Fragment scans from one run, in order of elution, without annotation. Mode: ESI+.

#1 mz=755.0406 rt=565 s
strong (>30%): 117.093 175.135 284.822 389.251 563.378 621.416 751.513 752.423 753.457 753.512

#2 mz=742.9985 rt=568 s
strong (>30%): 742.997
medium (5-30%): 87.045 115.077 117.092 387.237 445.276 447.296 503.306 505.341 563.379

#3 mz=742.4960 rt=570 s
strong (>30%): 742.496
medium (5-30%): 739.560
weak (<5%): 115.076 260.234 331.209 503.316 561.363 621.427 719.492 740.578

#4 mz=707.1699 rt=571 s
strong (>30%): 707.170
weak (<5%): 223.065 299.069 301.060 355.071 356.071 357.070 358.072 359.031 373.097

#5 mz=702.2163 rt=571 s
strong (>30%): 223.066 299.064 355.072 356.072
medium (5-30%): 281.052 285.008 297.082 357.068 359.031 371.104

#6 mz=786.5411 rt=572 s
strong (>30%): 786.541
weak (<5%): 117.093 260.234 505.339 563.375 588.540 783.599 784.598

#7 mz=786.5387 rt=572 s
strong (>30%): 786.539
weak (<5%): 365.136 783.594 784.595

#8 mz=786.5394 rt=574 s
strong (>30%): 786.540
weak (<5%): 389.251

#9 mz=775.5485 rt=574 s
strong (>30%): 117.093 175.134 233.176 389.253 447.295 505.337 563.377 621.418 679.465 737.498

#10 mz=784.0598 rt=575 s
strong (>30%): 115.078 157.126 186.124 244.167 284.814 331.221 389.249 505.341 563.374 621.413

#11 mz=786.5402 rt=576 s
strong (>30%): 786.540
medium (5-30%): 785.534 786.036
weak (<5%): 785.610

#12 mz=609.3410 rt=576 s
strong (>30%): 423.364 609.341
medium (5-30%): 405.351 424.367 607.326
weak (<5%): 425.368 607.459

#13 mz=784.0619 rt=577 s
strong (>30%): 175.135 331.211 389.267 445.273 447.298 563.373 621.420 679.456 781.181 781.575

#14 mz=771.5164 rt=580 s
strong (>30%): 771.515
medium (5-30%): 115.077 117.092 175.134 387.238 389.252 447.299 505.336 621.425 737.498

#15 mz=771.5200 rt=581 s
strong (>30%): 771.514
medium (5-30%): 115.077 117.093 175.134 447.294 505.333 561.357 563.380 679.458 737.510

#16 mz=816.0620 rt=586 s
strong (>30%): 816.062
medium (5-30%): 814.555
weak (<5%): 505.334 634.576

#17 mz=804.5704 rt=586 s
strong (>30%): 117.093 175.134 389.251 447.293 505.336 563.380 621.420 679.463 737.503 795.548

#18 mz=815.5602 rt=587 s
strong (>30%): 815.560
medium (5-30%): 814.553 815.055
weak (<5%): 815.911

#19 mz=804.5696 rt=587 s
strong (>30%): 117.092 175.135 186.125 389.252 447.294 505.336 563.378 621.418 679.462 737.503

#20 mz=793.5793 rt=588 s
strong (>30%): 99.082 108.087 117.093 157.124 175.134 233.175
medium (5-30%): 87.046 115.076 137.108 166.130

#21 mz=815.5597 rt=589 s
strong (>30%): 815.560
medium (5-30%): 814.553 815.055
weak (<5%): 815.863

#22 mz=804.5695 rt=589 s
strong (>30%): 115.077 117.092 175.134 389.251 447.294 505.336 563.377 621.419 679.461 737.501

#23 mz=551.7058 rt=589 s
strong (>30%): 551.705
medium (5-30%): 191.022 447.296
weak (<5%): 154.059 183.077 196.866 211.033 264.271 307.108 549.365

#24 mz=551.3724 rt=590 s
strong (>30%): 551.369
medium (5-30%): 249.067
weak (<5%): 184.887

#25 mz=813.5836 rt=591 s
strong (>30%): 99.083 117.091 157.124 389.254 447.291 561.359 563.382 621.415 679.466 795.545

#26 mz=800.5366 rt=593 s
strong (>30%): 800.538
medium (5-30%): 115.076 117.092 175.134 389.254 447.293 505.336 563.376 621.416 679.460

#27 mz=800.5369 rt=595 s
strong (>30%): 800.539
medium (5-30%): 115.076 117.092 313.200 389.253 447.294 505.341 563.382 621.421 679.464

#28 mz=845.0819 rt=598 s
strong (>30%): 845.081
medium (5-30%): 843.573
weak (<5%): 337.105 447.296 563.379 679.449 841.586 841.909 842.241 842.579

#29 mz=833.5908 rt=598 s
strong (>30%): 117.093 175.133 186.125 389.254 447.294 505.337 563.377 621.421 679.464 737.503

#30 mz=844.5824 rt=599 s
strong (>30%): 844.581
weak (<5%): 505.331 737.502 841.569 841.918 842.250

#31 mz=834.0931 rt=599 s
strong (>30%): 117.093 175.134 233.175 389.253 447.293 505.335 563.378 621.416 679.462 737.505

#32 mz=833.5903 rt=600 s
strong (>30%): 117.092 157.105 175.134 389.253 447.294 505.335 563.378 621.418 679.461 737.505

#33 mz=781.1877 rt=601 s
strong (>30%): 781.186
medium (5-30%): 355.071 356.073 357.070
weak (<5%): 223.065 285.010 287.009 299.069 341.023 358.070

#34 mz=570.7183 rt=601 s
strong (>30%): 570.717
weak (<5%): 117.097 174.072 191.025 247.051 365.151 389.247 563.382

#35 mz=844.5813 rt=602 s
strong (>30%): 844.580
weak (<5%): 841.573 841.922

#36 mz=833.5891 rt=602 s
strong (>30%): 117.092 175.134 389.251 447.296 505.335 563.377 621.419 679.462 737.505 795.545

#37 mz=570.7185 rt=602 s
strong (>30%): 570.718
medium (5-30%): 174.071
weak (<5%): 80.949 117.962 190.901 232.114 249.064 389.255 423.202 481.233

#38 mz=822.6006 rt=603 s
strong (>30%): 99.083 108.087 115.077 117.093 137.108 157.124 175.134 233.175
medium (5-30%): 87.046 166.129

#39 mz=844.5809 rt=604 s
strong (>30%): 844.581
weak (<5%): 447.292 841.905

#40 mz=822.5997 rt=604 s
strong (>30%): 108.087 115.077 117.092 157.123 175.134 233.174
medium (5-30%): 87.045 99.082 137.107 367.272

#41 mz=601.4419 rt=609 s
strong (>30%): 317.173 601.445
medium (5-30%): 315.159 318.176 319.181

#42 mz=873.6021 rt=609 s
strong (>30%): 873.604
weak (<5%): 80.952 115.076 438.781 844.587 845.075

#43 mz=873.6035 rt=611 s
strong (>30%): 873.602
weak (<5%): 157.104 175.135 525.353 621.422 871.588

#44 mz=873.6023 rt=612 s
strong (>30%): 873.602
weak (<5%): 190.897 438.296 447.291 679.450 737.504

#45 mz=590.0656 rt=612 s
strong (>30%): 590.066
medium (5-30%): 177.128
weak (<5%): 121.066 174.071 203.098 249.060 447.267

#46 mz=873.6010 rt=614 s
strong (>30%): 873.602
weak (<5%): 389.252 447.297 505.343 737.501

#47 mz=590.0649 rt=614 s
strong (>30%): 590.064
weak (<5%): 175.071 177.128 203.091 232.112 307.102 333.201 365.146 505.336 539.266

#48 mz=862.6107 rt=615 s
strong (>30%): 117.092 175.135 186.125 389.253 447.294 505.335 563.377 621.420 679.461 737.502

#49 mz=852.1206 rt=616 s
strong (>30%): 99.082 108.087 115.077 117.092 137.108 157.123 175.135 233.176
medium (5-30%): 87.046 166.128

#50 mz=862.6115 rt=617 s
strong (>30%): 117.092 175.134 186.125 389.251 447.295 505.335 563.376 621.420 679.463 737.502

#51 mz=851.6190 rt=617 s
strong (>30%): 108.088 115.077 117.092 137.109 157.124 175.134 233.176
medium (5-30%): 99.082 166.130 176.138

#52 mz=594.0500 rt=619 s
strong (>30%): 590.734 591.070
medium (5-30%): 142.941 209.035 365.143 447.291 505.332 590.399 591.407 591.738

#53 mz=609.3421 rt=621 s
strong (>30%): 609.339
medium (5-30%): 164.921 607.325
weak (<5%): 261.133 355.077 371.085

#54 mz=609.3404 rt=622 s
strong (>30%): 609.340
medium (5-30%): 164.922 607.327
weak (<5%): 115.965 117.963 193.770 213.938 223.065 238.943 355.071

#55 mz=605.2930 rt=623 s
strong (>30%): 115.966 117.961 156.993 195.920 197.914 236.949 351.730 409.265 467.809 603.395

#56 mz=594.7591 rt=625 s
strong (>30%): 142.940
medium (5-30%): 87.047 108.087 115.076 137.108 175.136 389.249 505.337 511.281 563.378

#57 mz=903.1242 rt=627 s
strong (>30%): 903.124
medium (5-30%): 901.613
weak (<5%): 99.081 157.122 273.190 679.454 737.503 900.286

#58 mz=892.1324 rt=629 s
strong (>30%): 117.092 175.135 355.070 389.254 447.296 505.336 563.379 621.422 679.461 737.499

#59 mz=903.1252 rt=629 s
strong (>30%): 903.124
medium (5-30%): 901.615
weak (<5%): 69.047 157.124 175.132 233.177 389.251 621.407 679.454 737.499

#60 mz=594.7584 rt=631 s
strong (>30%): 87.045 99.082 108.088 115.077 117.092 157.123 175.134 389.253 447.293 505.338

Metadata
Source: Homo sapiens
Mass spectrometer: maXis
Sample: clinical group: pregnant; treatment: before probiotic supplement; material: rectal swab; method: C18 RP-UHPLC, positive, Bruker maXis Impact
Project: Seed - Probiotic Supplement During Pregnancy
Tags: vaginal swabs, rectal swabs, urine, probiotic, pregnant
